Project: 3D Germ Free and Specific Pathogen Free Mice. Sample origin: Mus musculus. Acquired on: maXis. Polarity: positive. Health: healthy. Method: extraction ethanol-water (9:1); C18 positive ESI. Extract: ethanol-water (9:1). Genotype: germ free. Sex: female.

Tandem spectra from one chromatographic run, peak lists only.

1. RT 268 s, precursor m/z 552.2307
[
148.007/87
199.150/26
253.192/27
307.239/28
351.134/24
365.241/27
369.156/24
393.245/25
411.256/27
460.249/25
478.262/64
479.262/44
480.268/27
482.241/27
500.242/94
518.256/71
536.262/100
552.229/55
]

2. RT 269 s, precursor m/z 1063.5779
[
478.262/93
496.269/93
497.275/65
514.283/71
515.291/34
516.283/28
518.265/24
520.274/26
532.294/65
533.294/33
536.272/19
537.270/30
550.339/22
554.272/100
555.284/21
576.247/20
1046.576/20
1048.483/21
]

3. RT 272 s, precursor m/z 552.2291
[
86.108/15
101.071/14
126.031/15
146.103/13
148.007/29
173.059/14
199.028/15
215.146/40
260.141/13
353.244/14
409.234/18
476.181/15
524.233/18
534.221/27
535.257/25
536.225/19
537.238/15
552.228/100
]

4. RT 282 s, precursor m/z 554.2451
[
136.082/3
143.053/3
169.143/3
294.185/3
379.212/3
389.720/3
429.246/3
432.687/3
462.255/3
463.277/3
500.219/4
500.258/3
502.300/3
518.221/4
534.935/4
536.232/16
537.237/4
554.246/100
]

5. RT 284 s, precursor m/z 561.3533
[
107.093/21
119.093/19
208.071/18
209.139/25
215.184/22
227.150/18
228.197/21
229.166/18
241.199/37
319.238/30
352.155/24
462.266/100
462.330/24
463.272/19
480.275/29
522.221/29
552.208/18
558.236/39
]

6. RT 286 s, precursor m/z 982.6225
[
302.130/7
337.249/21
462.264/100
463.270/24
471.119/8
480.275/70
480.350/7
481.277/23
481.457/7
482.281/11
498.286/71
499.290/12
500.286/11
506.282/7
516.296/45
517.306/14
518.306/7
726.836/7
]

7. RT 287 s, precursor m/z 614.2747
[
119.093/16
159.099/19
223.064/21
270.129/17
337.248/29
337.301/17
338.258/20
354.180/16
438.232/16
462.267/100
463.265/28
464.269/20
480.281/26
516.190/19
554.244/18
555.259/18
556.204/20
576.206/17
]

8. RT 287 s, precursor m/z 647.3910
[
130.072/11
132.103/11
170.052/12
211.150/16
213.052/11
227.159/13
272.191/10
299.169/11
337.249/21
338.260/16
462.261/100
463.264/14
480.272/12
554.240/34
555.249/21
556.232/11
557.240/16
568.275/12
]

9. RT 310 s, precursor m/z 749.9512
[
201.166/4
245.279/3
288.125/5
290.802/3
335.216/3
464.283/100
465.286/39
466.284/17
467.281/5
482.289/44
483.294/10
498.289/4
500.305/17
501.304/9
501.377/3
]

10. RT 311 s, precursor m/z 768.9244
[
185.137/11
269.083/11
276.145/13
378.721/12
448.522/14
464.283/100
465.287/18
466.286/15
467.277/17
482.288/35
483.294/16
500.299/21
504.271/18
504.406/16
522.289/50
523.282/23
539.264/14
539.622/12
]

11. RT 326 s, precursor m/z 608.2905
[
106.055/12
156.075/14
227.141/13
244.128/14
244.218/13
272.169/13
280.007/15
295.159/13
324.033/13
336.193/14
344.204/13
359.238/13
390.223/15
431.102/14
539.152/13
550.053/17
581.776/14
608.292/100
]

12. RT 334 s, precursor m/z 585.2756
[
128.148/15
133.109/13
147.118/13
159.014/13
197.100/15
202.108/14
271.153/15
314.080/13
330.180/13
362.155/16
420.224/13
460.817/14
469.309/12
487.319/13
518.322/13
567.270/26
568.283/32
585.276/100
]

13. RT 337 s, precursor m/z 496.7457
[
85.034/25
129.063/24
177.167/26
219.170/20
257.034/20
305.020/42
313.249/20
323.027/22
324.032/22
383.039/19
403.192/30
423.363/27
451.076/100
476.238/46
476.732/30
485.239/67
485.742/59
486.236/25
]

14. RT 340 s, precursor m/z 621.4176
[
109.108/14
168.104/14
175.153/14
191.774/14
201.168/13
214.177/14
232.178/16
287.089/13
443.237/21
444.239/13
445.215/13
462.206/15
490.195/15
494.288/13
527.264/17
618.178/13
619.335/21
621.416/100
]

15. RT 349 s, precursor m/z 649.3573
[
86.102/24
127.043/12
135.146/13
137.148/15
213.169/16
213.997/12
293.225/12
309.259/13
383.338/12
412.926/13
441.222/13
443.354/13
473.324/100
474.334/24
555.263/24
573.277/53
574.287/13
641.161/16
]

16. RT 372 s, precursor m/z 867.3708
[
104.113/5
115.971/5
198.093/4
203.104/5
203.141/5
269.159/5
316.152/5
356.106/6
408.061/5
416.148/5
437.194/8
453.165/100
454.172/25
454.720/5
455.167/11
494.089/7
743.005/5
772.128/5
]

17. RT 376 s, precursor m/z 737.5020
[
86.108/14
136.082/12
163.146/11
171.077/11
215.042/10
228.975/11
278.913/10
399.016/9
435.731/10
438.200/9
451.249/13
464.160/11
483.177/12
539.349/10
554.256/10
588.289/12
716.446/11
737.496/100
]

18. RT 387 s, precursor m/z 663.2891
[
94.090/10
98.988/10
105.077/11
123.122/11
149.139/12
155.016/17
211.038/12
229.049/19
248.064/13
275.240/10
291.004/15
298.198/10
337.148/10
337.273/100
338.277/50
373.236/10
485.352/11
498.965/10
]

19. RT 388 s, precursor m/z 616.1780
[
119.054/13
264.274/14
282.288/17
288.164/13
300.289/14
313.158/13
313.274/15
371.085/14
413.254/13
441.327/14
457.338/15
473.203/18
555.385/13
557.160/33
558.322/13
613.984/13
614.177/16
616.173/100
]

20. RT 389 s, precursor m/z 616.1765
[
86.106/10
91.890/7
95.005/7
95.092/9
99.866/8
104.120/9
128.015/8
252.267/13
282.279/14
315.128/9
374.802/8
442.363/7
443.349/10
557.168/31
558.181/10
571.385/7
614.180/13
616.175/100
]

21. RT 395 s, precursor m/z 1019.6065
[
104.114/8
184.078/4
466.460/4
479.747/6
483.262/4
520.340/100
521.171/5
521.346/36
524.333/5
533.605/5
542.323/37
542.395/5
542.430/5
543.327/15
568.358/5
590.331/5
703.846/5
919.092/5
]

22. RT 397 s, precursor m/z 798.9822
[
104.112/21
105.118/12
318.156/12
385.382/12
420.165/13
483.247/12
510.259/12
520.338/18
521.355/12
539.330/12
542.324/100
542.444/13
544.328/23
549.262/12
566.314/16
726.529/14
795.542/17
796.546/24
]

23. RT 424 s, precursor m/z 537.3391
[
104.114/24
150.874/14
178.127/15
181.025/14
254.203/14
259.754/16
269.134/14
283.259/14
299.187/14
321.237/15
322.232/16
431.254/14
475.207/16
492.252/15
510.119/16
517.251/16
535.249/16
537.339/100
]

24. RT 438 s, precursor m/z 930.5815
[
175.145/5
190.962/5
206.015/5
341.203/7
341.305/100
342.309/20
344.766/5
425.376/5
471.245/5
472.243/7
478.284/5
481.990/5
482.322/34
482.376/8
483.319/10
493.231/8
524.255/5
537.401/6
]

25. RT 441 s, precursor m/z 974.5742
[
88.047/19
106.056/46
184.077/33
185.079/12
260.051/13
341.304/77
342.309/26
421.271/37
422.277/9
508.303/35
509.304/24
510.313/10
524.369/100
525.368/25
526.311/94
527.317/47
528.190/10
528.326/10
]

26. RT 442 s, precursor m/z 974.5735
[
106.056/19
152.061/12
184.079/26
260.051/12
341.306/59
342.303/20
343.312/11
421.270/45
422.284/14
493.227/13
508.302/43
509.300/24
524.373/49
525.371/30
526.311/100
526.381/19
527.315/27
571.304/12
]

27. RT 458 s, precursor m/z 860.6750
[
155.012/12
204.089/11
258.989/12
346.273/20
349.272/18
441.228/14
447.244/15
449.163/14
466.679/12
469.225/11
470.242/12
519.348/12
536.465/18
537.396/100
538.400/26
546.354/17
551.132/12
858.604/12
]

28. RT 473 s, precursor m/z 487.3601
[
91.065/6
114.097/7
187.068/5
188.073/6
188.143/5
191.098/6
197.134/6
218.046/6
218.090/6
254.291/7
313.273/6
374.020/6
390.089/7
416.923/6
429.196/6
451.119/5
483.488/6
487.358/100
]

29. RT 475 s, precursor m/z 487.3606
[
139.113/9
164.933/11
177.097/11
197.098/14
222.026/12
224.054/9
224.810/12
268.196/8
294.246/8
317.195/10
367.198/17
385.197/9
409.319/10
427.670/8
438.213/9
473.193/9
484.247/10
487.360/100
]

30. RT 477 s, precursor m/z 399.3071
[
50.944/15
86.103/17
91.061/19
95.117/13
129.018/12
131.115/15
145.110/13
147.114/14
157.105/14
159.076/14
159.124/13
167.064/14
238.112/12
245.244/13
269.170/14
293.217/13
329.130/13
399.309/100
]

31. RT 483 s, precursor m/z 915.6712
[
401.264/11
402.257/4
537.395/100
537.523/3
538.397/34
539.394/5
540.408/3
]

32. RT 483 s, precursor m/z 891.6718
[
355.151/4
376.223/4
376.358/4
377.264/6
379.310/4
383.183/4
397.315/4
401.264/13
437.204/4
477.124/4
515.156/4
515.263/9
517.292/4
537.394/100
538.397/41
538.452/5
539.393/7
540.398/4
]

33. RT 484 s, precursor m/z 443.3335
[
109.106/10
113.002/9
119.054/6
150.140/7
173.010/7
184.954/12
207.081/9
225.133/8
232.145/11
241.162/10
243.148/9
247.166/7
265.132/7
313.278/7
370.255/9
377.311/9
441.302/8
443.333/100
]

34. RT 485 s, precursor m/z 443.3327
[
79.060/12
86.101/12
133.105/13
158.976/13
169.025/19
181.114/12
184.047/13
185.159/11
186.933/11
191.070/15
199.062/12
201.058/13
201.126/13
209.123/15
229.039/13
369.158/11
377.338/15
443.331/100
]

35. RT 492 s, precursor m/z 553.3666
[
86.101/12
93.081/11
104.116/14
184.077/100
185.079/16
242.284/12
244.113/13
258.110/11
305.245/11
313.183/11
317.288/13
341.219/11
344.211/12
353.261/13
369.341/19
377.203/13
448.383/14
453.228/15
]

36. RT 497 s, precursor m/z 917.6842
[
403.282/4
537.394/100
538.397/32
539.395/13
540.389/3
]

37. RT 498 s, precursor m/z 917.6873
[
165.987/4
248.042/6
276.102/5
293.282/4
324.119/4
363.243/4
395.143/5
403.282/9
406.303/6
407.283/4
407.315/5
438.925/5
482.296/4
537.166/5
537.395/100
538.399/57
538.529/6
539.393/18
]

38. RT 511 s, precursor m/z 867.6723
[
163.070/5
235.117/4
253.108/5
343.257/6
349.272/4
355.253/4
356.884/6
379.202/4
446.479/5
468.536/4
475.342/5
494.651/4
496.483/4
537.394/100
537.806/4
538.396/23
539.397/11
595.352/4
]

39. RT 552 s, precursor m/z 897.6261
[
77.903/12
87.053/14
135.924/11
223.111/11
310.308/11
326.829/12
355.187/15
383.221/40
385.274/11
436.146/13
473.305/13
527.330/11
537.392/100
538.394/44
538.462/13
573.342/12
576.244/13
823.533/11
]

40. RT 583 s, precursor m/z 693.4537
[
104.115/5
193.091/5
211.098/11
227.126/5
228.129/5
242.284/5
332.137/5
350.330/5
367.418/5
371.223/6
437.217/11
438.504/5
483.358/10
505.347/12
506.354/9
539.156/5
563.872/5
693.453/100
]

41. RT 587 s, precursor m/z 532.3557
[
89.065/22
117.120/11
144.076/12
146.095/11
211.133/10
213.113/11
232.126/10
264.132/11
267.125/12
271.110/12
282.285/10
321.283/10
347.163/11
363.871/10
405.190/11
453.786/16
529.949/10
532.354/100
]

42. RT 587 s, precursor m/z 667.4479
[
87.052/53
97.112/48
175.132/56
200.120/100
203.132/64
204.134/34
212.102/35
229.143/73
258.159/70
259.164/33
314.217/36
314.982/34
319.214/38
355.134/34
377.267/34
482.387/37
608.392/40
665.455/64
]

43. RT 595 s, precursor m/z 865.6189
[
90.074/11
135.015/11
163.031/9
203.135/19
231.093/8
329.212/8
372.169/10
454.231/9
487.100/9
529.318/9
549.138/8
651.170/10
697.377/9
749.258/8
796.520/9
849.972/8
862.355/8
865.622/100
]

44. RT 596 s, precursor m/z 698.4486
[
87.052/62
88.057/18
139.082/17
200.122/42
203.128/50
205.135/20
261.169/31
274.910/19
279.182/18
338.108/20
340.199/20
349.230/31
375.251/21
529.378/19
550.947/18
641.921/18
696.486/18
698.445/100
]

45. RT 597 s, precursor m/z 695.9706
[
59.931/25
87.053/72
175.134/25
200.123/100
203.129/92
229.141/49
233.171/38
258.170/54
259.161/32
282.206/27
284.703/27
287.180/27
302.220/25
313.714/30
345.222/26
429.101/27
579.447/29
695.961/51
]

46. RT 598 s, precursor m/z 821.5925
[
131.076/9
175.139/11
265.105/9
287.688/10
305.172/10
309.182/9
331.145/10
335.253/10
345.207/9
375.186/9
413.338/9
484.336/9
516.740/10
621.443/14
654.360/10
666.426/9
676.951/11
821.595/100
]

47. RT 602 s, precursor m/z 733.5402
[
80.958/5
117.095/5
137.062/4
175.134/6
183.066/6
184.080/15
191.119/5
206.095/5
229.110/4
244.849/4
315.187/4
453.405/4
479.850/5
495.255/5
689.437/8
730.490/4
731.405/6
733.541/100
]

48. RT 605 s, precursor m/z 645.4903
[
106.069/8
140.082/8
164.925/8
175.147/9
203.200/10
219.062/9
221.017/8
225.066/8
285.172/9
288.201/11
311.121/8
337.122/8
341.314/8
418.421/8
557.367/8
559.439/11
602.530/10
645.490/100
]

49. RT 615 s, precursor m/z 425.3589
[
95.091/12
111.123/10
113.101/13
125.099/10
147.114/10
184.889/10
185.135/10
194.997/12
203.141/10
230.986/10
234.142/11
242.290/11
267.106/12
324.348/11
359.404/10
411.365/12
423.202/10
425.358/100
]

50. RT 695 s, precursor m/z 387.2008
[
80.954/18
125.098/27
181.053/20
182.954/16
203.076/20
227.022/16
232.152/20
273.135/20
282.972/17
283.143/26
283.192/19
295.193/20
324.328/19
325.019/16
341.194/23
384.224/20
385.252/23
387.200/100
]

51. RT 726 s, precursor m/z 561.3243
[
134.023/29
163.004/22
172.970/23
177.030/16
182.174/19
216.961/18
276.201/17
295.147/20
373.125/17
373.244/17
376.153/16
415.240/16
495.030/18
516.157/17
557.490/18
559.379/81
559.520/61
561.323/100
]

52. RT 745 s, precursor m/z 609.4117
[
111.962/17
172.968/12
190.904/13
240.264/12
255.154/12
282.272/12
282.318/33
283.314/16
321.796/18
345.240/13
346.812/13
356.868/13
430.461/12
441.201/12
520.585/26
542.419/13
552.390/17
609.417/100
]

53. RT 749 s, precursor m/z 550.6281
[
121.106/16
121.994/15
135.015/13
191.029/14
191.906/14
221.010/15
241.169/16
311.182/12
316.100/12
347.295/18
358.148/12
445.246/17
456.685/13
465.238/14
481.251/13
485.245/12
548.612/12
550.634/100
]

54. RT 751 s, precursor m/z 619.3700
[
135.007/22
162.057/21
184.890/15
184.984/18
226.957/15
242.300/19
261.079/17
313.346/16
322.975/15
327.244/16
413.235/16
455.178/18
520.100/17
611.294/19
611.402/17
615.582/18
616.572/17
619.367/100
]

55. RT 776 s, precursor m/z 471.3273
[
67.964/12
107.971/15
135.010/12
167.151/12
176.077/12
200.236/11
205.120/12
223.094/15
239.086/16
240.040/12
252.975/11
301.057/13
357.204/13
387.960/11
427.308/13
468.294/12
469.314/12
471.329/100
]

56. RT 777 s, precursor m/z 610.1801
[
149.049/30
221.084/23
225.047/15
239.094/41
266.998/25
268.970/15
281.048/26
282.314/58
283.315/19
285.007/39
286.006/14
299.061/38
355.068/100
356.066/32
357.066/36
419.996/14
520.583/20
521.586/15
]

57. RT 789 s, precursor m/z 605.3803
[
83.068/10
118.128/9
194.939/9
207.181/10
226.953/9
280.183/11
282.315/17
283.315/9
294.939/9
295.079/9
301.178/9
369.204/9
373.302/10
537.394/100
537.538/9
538.399/35
539.397/17
603.406/40
]

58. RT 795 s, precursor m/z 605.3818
[
106.953/16
142.097/12
184.894/12
200.861/12
216.925/14
219.007/16
274.885/12
288.904/13
326.202/13
342.867/11
353.882/13
440.313/16
529.727/14
537.393/100
538.392/22
539.391/25
542.841/12
603.403/18
]

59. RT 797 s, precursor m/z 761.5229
[
124.042/23
124.094/8
131.108/11
184.075/38
207.098/11
226.962/13
247.119/100
248.120/16
286.137/8
296.858/9
366.277/8
375.071/8
390.133/9
503.328/10
537.393/35
538.400/13
559.643/8
758.582/8
]
